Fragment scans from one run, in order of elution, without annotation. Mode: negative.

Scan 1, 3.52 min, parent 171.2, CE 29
[171.0:0.92]
[154.0:0.46]
[153.0:1.00]
[151.8:0.06]
[126.9:0.68]

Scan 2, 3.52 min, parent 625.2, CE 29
[607.2:1.00]
[415.2:0.05]
[397.2:0.26]

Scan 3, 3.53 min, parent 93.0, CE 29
[92.8:1.00]
[73.9:0.01]

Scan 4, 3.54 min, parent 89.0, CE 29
[88.8:1.00]
[86.0:0.01]

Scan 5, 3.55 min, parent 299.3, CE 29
[281.2:0.45]
[263.1:0.67]
[219.1:0.34]
[201.1:1.00]
[183.0:0.83]
[181.1:0.27]
[165.0:0.18]
[155.0:0.18]
[148.9:0.20]
[143.0:0.34]

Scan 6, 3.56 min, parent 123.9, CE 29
[123.8:0.64]
[104.9:0.09]
[104.0:0.05]
[79.8:0.87]
[78.8:0.15]
[61.7:1.00]

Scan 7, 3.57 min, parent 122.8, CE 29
[122.8:1.00]
[104.7:0.03]
[103.8:0.03]
[94.9:0.03]
[93.9:0.01]
[90.8:0.03]
[77.8:0.03]
[59.8:0.06]
[58.7:0.04]

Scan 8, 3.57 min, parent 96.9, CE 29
[96.7:1.00]
[52.6:0.03]

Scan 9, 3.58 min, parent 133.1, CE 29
[132.9:1.00]
[114.9:0.01]

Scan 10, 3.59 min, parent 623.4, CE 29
[605.4:0.34]
[489.4:0.20]
[461.4:0.31]
[444.2:0.13]
[443.3:0.36]
[397.1:0.27]
[317.2:0.29]
[243.1:0.67]
[225.0:1.00]
[206.9:0.65]

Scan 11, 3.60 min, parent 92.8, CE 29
[92.7:1.00]
[91.8:0.14]

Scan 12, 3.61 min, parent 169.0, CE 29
[169.0:0.19]
[124.9:1.00]

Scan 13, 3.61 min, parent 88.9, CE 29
[88.8:1.00]
[70.9:0.01]

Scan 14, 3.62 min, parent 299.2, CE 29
[282.1:0.11]
[281.2:0.50]
[264.3:0.17]
[263.1:0.40]
[219.2:0.21]
[201.1:0.21]
[182.9:0.27]
[173.1:0.10]
[155.1:0.10]
[142.9:1.00]

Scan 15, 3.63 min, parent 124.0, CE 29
[123.8:0.33]
[104.9:0.07]
[104.0:0.07]
[90.9:0.05]
[79.9:0.51]
[79.2:0.32]
[61.7:1.00]

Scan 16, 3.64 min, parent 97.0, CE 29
[96.8:1.00]
[52.8:0.03]

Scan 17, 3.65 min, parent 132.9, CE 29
[133.0:1.00]
[114.8:0.02]

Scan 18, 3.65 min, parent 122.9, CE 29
[122.9:1.00]
[105.9:0.01]
[104.8:0.02]
[103.8:0.01]
[94.0:0.02]
[92.7:0.03]
[91.0:0.03]
[77.8:0.02]
[59.8:0.02]
[58.7:0.04]

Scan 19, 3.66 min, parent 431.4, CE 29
[262.1:0.09]
[261.1:1.00]
[188.2:0.06]
[187.0:0.88]
[124.9:0.07]

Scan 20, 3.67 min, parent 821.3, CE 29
[803.3:0.07]
[789.5:0.07]
[698.4:1.00]
[666.3:0.05]

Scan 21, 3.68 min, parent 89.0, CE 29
[88.7:1.00]
[75.9:0.01]
[74.9:0.01]

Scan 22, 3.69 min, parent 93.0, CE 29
[92.8:1.00]
[72.9:0.01]
[62.0:0.01]
[60.9:0.01]
[59.0:0.01]

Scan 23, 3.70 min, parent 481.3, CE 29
[450.2:0.21]
[449.2:1.00]
[307.2:0.17]
[173.1:0.09]

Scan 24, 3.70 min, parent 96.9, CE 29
[96.8:1.00]
[52.7:0.03]

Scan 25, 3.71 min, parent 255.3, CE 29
[255.4:1.00]
[237.1:0.62]
[235.9:0.15]
[234.1:0.08]
[229.0:0.09]
[226.9:0.10]
[212.0:0.13]
[211.1:0.34]
[197.1:0.06]
[193.2:0.24]

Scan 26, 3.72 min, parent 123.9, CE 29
[123.9:0.48]
[79.7:0.85]
[61.7:1.00]
[59.8:0.05]

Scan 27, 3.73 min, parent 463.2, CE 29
[445.2:1.00]
[253.3:0.05]
[209.1:0.39]

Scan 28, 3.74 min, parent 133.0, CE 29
[133.0:1.00]
[114.8:0.01]
[100.9:0.01]
[88.9:0.01]

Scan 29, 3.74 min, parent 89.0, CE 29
[88.8:1.00]
[88.0:0.18]

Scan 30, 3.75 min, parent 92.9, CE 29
[92.8:1.00]
[77.9:0.01]

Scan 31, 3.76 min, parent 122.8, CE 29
[123.0:1.00]
[103.8:0.02]
[93.9:0.01]
[90.8:0.03]
[77.8:0.03]
[59.7:0.02]
[58.7:0.03]

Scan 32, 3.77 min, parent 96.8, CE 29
[96.8:1.00]
[52.7:0.03]

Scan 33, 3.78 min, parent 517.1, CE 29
[352.2:0.09]
[351.1:1.00]
[337.2:0.26]
[215.0:0.09]

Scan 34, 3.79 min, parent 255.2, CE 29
[255.3:1.00]
[241.1:0.25]
[237.1:0.52]
[236.0:0.43]
[227.2:0.14]
[225.2:0.11]
[213.2:0.10]
[212.2:0.25]
[211.3:0.21]
[210.4:0.20]

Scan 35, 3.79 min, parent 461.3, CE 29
[299.1:0.14]
[253.0:0.05]
[243.1:0.20]
[226.2:0.11]
[225.1:1.00]
[208.1:0.06]
[207.1:0.43]
[163.1:0.06]

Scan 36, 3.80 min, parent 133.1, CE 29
[132.9:1.00]
[114.9:0.02]
[88.9:0.01]

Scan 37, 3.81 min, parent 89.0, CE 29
[88.7:1.00]
[87.9:0.17]

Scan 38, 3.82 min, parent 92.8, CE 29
[92.9:1.00]
[91.8:0.18]

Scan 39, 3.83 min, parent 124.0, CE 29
[123.8:0.66]
[104.9:0.09]
[103.7:0.07]
[90.8:0.06]
[79.7:0.76]
[79.0:0.15]
[61.8:1.00]

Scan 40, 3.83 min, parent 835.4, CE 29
[804.4:0.31]
[803.5:1.00]
[772.4:0.08]
[771.4:0.22]

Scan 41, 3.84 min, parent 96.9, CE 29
[96.7:1.00]
[52.7:0.03]

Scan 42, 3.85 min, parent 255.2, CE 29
[255.4:1.00]
[240.8:0.14]
[238.6:0.08]
[237.0:0.62]
[235.9:0.15]
[225.1:0.08]
[211.1:0.27]
[196.8:0.09]
[194.8:0.09]
[170.9:0.09]

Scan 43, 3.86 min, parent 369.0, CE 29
[178.8:1.00]
[160.8:0.13]
[143.0:0.14]
[130.8:0.04]
[119.0:0.08]
[112.7:0.07]

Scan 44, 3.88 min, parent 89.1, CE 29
[88.8:1.00]
[87.8:0.10]

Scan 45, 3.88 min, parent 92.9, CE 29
[92.8:1.00]
[60.8:0.01]

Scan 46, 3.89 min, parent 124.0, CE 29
[123.9:0.39]
[90.8:0.06]
[79.5:0.79]
[61.7:1.00]

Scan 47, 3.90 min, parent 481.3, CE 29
[450.3:0.05]
[449.2:0.35]
[307.1:0.30]
[275.1:0.07]
[174.1:0.05]
[172.9:1.00]

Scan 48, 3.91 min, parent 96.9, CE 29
[96.7:1.00]
[52.7:0.03]

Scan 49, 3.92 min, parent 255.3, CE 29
[255.2:1.00]
[240.9:0.09]
[237.9:0.23]
[237.1:0.40]
[236.0:0.18]
[228.8:0.09]
[225.0:0.21]
[211.4:0.10]
[210.7:0.42]
[195.0:0.12]

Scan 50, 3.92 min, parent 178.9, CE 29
[179.1:0.22]
[160.9:1.00]
[148.9:0.16]
[142.9:0.33]
[134.8:0.84]
[133.9:0.14]
[130.9:0.17]
[118.9:0.27]
[88.7:0.39]
[86.8:0.10]

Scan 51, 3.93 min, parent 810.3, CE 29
[802.0:0.27]
[801.1:0.44]
[791.5:0.29]
[773.1:0.50]
[769.6:0.41]
[766.5:0.36]
[748.4:0.40]
[747.2:0.30]
[715.2:0.38]
[647.4:1.00]

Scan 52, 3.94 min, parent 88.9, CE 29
[88.7:1.00]
[87.9:0.21]

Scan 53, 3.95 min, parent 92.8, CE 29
[92.8:1.00]
[91.8:0.13]

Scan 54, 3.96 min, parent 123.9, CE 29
[123.9:0.78]
[105.0:0.06]
[90.7:0.08]
[79.8:0.60]
[79.2:0.27]
[61.7:1.00]

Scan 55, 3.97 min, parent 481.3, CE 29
[450.2:0.14]
[449.2:1.00]
[307.1:0.06]
[275.1:0.05]
[172.9:0.05]

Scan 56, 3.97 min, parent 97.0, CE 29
[96.8:1.00]
[52.7:0.03]

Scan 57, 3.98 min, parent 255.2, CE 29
[255.3:0.60]
[242.0:0.14]
[241.1:0.14]
[237.1:1.00]
[235.8:0.11]
[225.8:0.09]
[211.1:0.49]
[163.0:0.10]
[132.0:0.34]
[112.8:0.10]

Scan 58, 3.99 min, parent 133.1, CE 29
[133.0:1.00]
[114.8:0.02]
[100.9:0.01]
[87.9:0.01]
[87.0:0.01]

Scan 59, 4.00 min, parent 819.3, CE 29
[788.5:0.05]
[787.4:0.26]
[776.5:0.05]
[775.4:0.15]
[697.5:0.10]
[696.4:0.07]
[518.3:0.11]
[517.3:1.00]
[301.1:0.10]
[257.1:0.05]

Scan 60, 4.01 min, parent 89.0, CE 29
[88.8:1.00]
[75.0:0.01]
[70.9:0.01]

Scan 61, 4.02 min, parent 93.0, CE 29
[92.7:1.00]
[73.9:0.01]

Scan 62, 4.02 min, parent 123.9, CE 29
[123.8:0.67]
[105.0:0.08]
[90.9:0.09]
[79.7:0.63]
[78.7:0.07]
[61.8:1.00]

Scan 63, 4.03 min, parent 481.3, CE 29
[450.2:0.15]
[449.2:1.00]

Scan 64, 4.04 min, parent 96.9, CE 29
[96.8:1.00]
[52.7:0.03]

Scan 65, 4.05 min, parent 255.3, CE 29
[255.2:1.00]
[238.1:0.16]
[237.2:0.43]
[236.1:0.20]
[225.3:0.09]
[223.1:0.13]
[211.2:0.28]
[209.1:0.08]
[193.3:0.09]
[125.0:0.13]

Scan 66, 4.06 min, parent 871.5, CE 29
[852.6:0.90]
[852.0:0.85]
[848.4:1.00]
[833.4:0.61]
[826.7:0.68]
[824.1:0.90]
[813.1:0.52]
[808.9:0.95]
[773.8:0.79]
[735.6:0.45]

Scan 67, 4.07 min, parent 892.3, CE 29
[882.6:0.69]
[873.5:0.40]
[848.4:0.49]
[847.4:0.69]
[846.4:1.00]
[832.8:0.36]
[831.7:0.42]
[830.7:0.54]
[776.3:0.29]
[735.8:0.41]

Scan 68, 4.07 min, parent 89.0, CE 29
[88.8:1.00]
[88.1:0.21]

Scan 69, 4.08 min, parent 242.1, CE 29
[226.1:0.07]
[225.1:1.00]
[182.2:0.04]
[181.1:0.64]

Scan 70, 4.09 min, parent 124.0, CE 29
[123.8:0.58]
[90.8:0.05]
[79.6:0.68]
[78.6:0.04]
[61.6:1.00]
[59.9:0.11]

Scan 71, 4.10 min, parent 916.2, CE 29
[907.7:0.81]
[897.4:0.85]
[896.5:0.92]
[885.3:0.86]
[884.0:0.89]
[872.8:0.54]
[871.2:1.00]
[747.4:0.69]
[663.4:0.56]
[581.5:0.68]

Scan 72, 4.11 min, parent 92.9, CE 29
[92.8:1.00]
[73.9:0.01]
[59.9:0.01]

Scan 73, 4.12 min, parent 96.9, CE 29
[96.7:1.00]
[52.7:0.03]

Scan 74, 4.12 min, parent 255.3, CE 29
[255.2:1.00]
[240.9:0.20]
[238.3:0.08]
[237.1:0.43]
[236.1:0.19]
[227.1:0.07]
[211.1:0.23]
[197.1:0.07]
[193.2:0.12]
[182.9:0.07]

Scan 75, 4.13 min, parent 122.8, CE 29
[122.8:1.00]
[103.8:0.04]
[101.9:0.01]
[95.0:0.01]
[94.1:0.01]
[90.8:0.06]
[77.8:0.03]
[59.8:0.04]
[58.8:0.04]

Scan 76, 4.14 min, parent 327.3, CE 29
[309.2:0.33]
[292.3:0.11]
[291.3:0.59]
[239.1:0.19]
[229.1:0.67]
[221.2:0.12]
[211.0:0.31]
[201.0:0.16]
[172.0:0.12]
[171.0:1.00]

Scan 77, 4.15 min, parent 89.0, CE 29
[88.9:1.00]
[87.9:0.15]

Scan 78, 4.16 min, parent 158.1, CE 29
[158.1:1.00]
[157.1:0.05]

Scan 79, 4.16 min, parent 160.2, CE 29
[160.1:0.10]
[159.1:1.00]

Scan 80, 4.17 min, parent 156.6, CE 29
[157.0:1.00]
[156.1:0.15]

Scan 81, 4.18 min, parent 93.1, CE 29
[92.7:1.00]
[91.1:0.01]

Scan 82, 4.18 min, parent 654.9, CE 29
[327.1:1.00]

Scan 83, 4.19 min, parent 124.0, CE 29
[123.9:1.00]
[107.8:0.03]
[105.0:0.11]
[96.9:0.03]
[90.8:0.10]
[79.8:0.34]
[79.2:0.09]
[61.8:0.54]
[59.7:0.07]

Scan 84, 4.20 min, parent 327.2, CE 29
[309.2:0.31]
[292.4:0.13]
[291.3:0.70]
[239.1:0.19]
[230.2:0.10]
[229.1:1.00]
[221.1:0.19]
[211.0:0.41]
[209.1:0.16]
[170.9:0.55]

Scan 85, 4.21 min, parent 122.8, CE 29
[122.8:1.00]
[104.9:0.01]
[103.8:0.02]
[95.0:0.01]
[90.8:0.05]
[77.9:0.03]
[59.7:0.03]

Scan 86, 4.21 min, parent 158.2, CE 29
[158.1:1.00]
[157.1:0.15]

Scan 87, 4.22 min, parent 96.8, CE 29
[96.6:1.00]
[52.8:0.02]

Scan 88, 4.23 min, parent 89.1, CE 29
[88.6:1.00]

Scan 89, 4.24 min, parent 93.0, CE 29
[92.9:1.00]
[91.8:0.10]

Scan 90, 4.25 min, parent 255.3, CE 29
[255.1:1.00]
[241.1:0.13]
[237.1:0.34]
[236.2:0.08]
[225.9:0.07]
[224.8:0.11]
[212.3:0.10]
[211.1:0.46]
[209.1:0.10]
[193.3:0.13]

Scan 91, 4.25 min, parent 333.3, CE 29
[315.2:1.00]
[289.2:0.18]
[288.3:0.14]
[287.2:0.50]
[272.3:0.14]
[271.3:0.74]
[269.3:0.16]
[246.2:0.18]
[219.1:0.27]
[200.9:0.30]

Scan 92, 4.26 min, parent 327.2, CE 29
[310.2:0.16]
[309.3:1.00]
[308.4:0.27]
[292.2:0.14]
[291.1:0.83]
[229.1:0.55]
[211.1:0.36]
[201.0:0.13]
[183.0:0.16]
[171.0:0.71]

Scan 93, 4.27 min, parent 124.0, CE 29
[123.9:0.77]
[104.9:0.13]
[79.9:0.50]
[79.3:0.36]
[61.7:1.00]
[59.8:0.06]

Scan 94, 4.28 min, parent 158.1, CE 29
[158.1:1.00]
[157.1:0.17]

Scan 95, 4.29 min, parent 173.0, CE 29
[173.0:0.90]
[155.1:0.08]
[154.0:0.15]
[128.1:0.10]
[126.9:1.00]

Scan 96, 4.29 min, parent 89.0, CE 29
[88.8:1.00]
[87.9:0.12]

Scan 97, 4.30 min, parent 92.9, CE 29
[92.8:1.00]
[73.9:0.01]

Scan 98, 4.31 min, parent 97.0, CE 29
[96.6:1.00]
[52.7:0.03]

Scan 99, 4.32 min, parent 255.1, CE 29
[255.2:1.00]
[238.2:0.08]
[237.1:0.40]
[236.1:0.14]
[229.0:0.10]
[225.0:0.06]
[211.1:0.40]
[210.2:0.28]
[193.1:0.08]
[166.9:0.06]

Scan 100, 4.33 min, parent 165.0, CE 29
[165.0:0.34]
[148.9:0.68]
[148.1:0.20]
[147.0:1.00]
[136.7:0.55]
[132.8:0.43]
[121.0:0.49]
[101.9:0.18]
[101.0:0.25]
[92.8:0.20]

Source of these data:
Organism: Nicotiana tabacum
Sample: material: leaf; method: LC-MS negative ion mode, Thermo LTQ; strain: White Burley
Title: M-CMV infected Nicotiana tabacum
Repository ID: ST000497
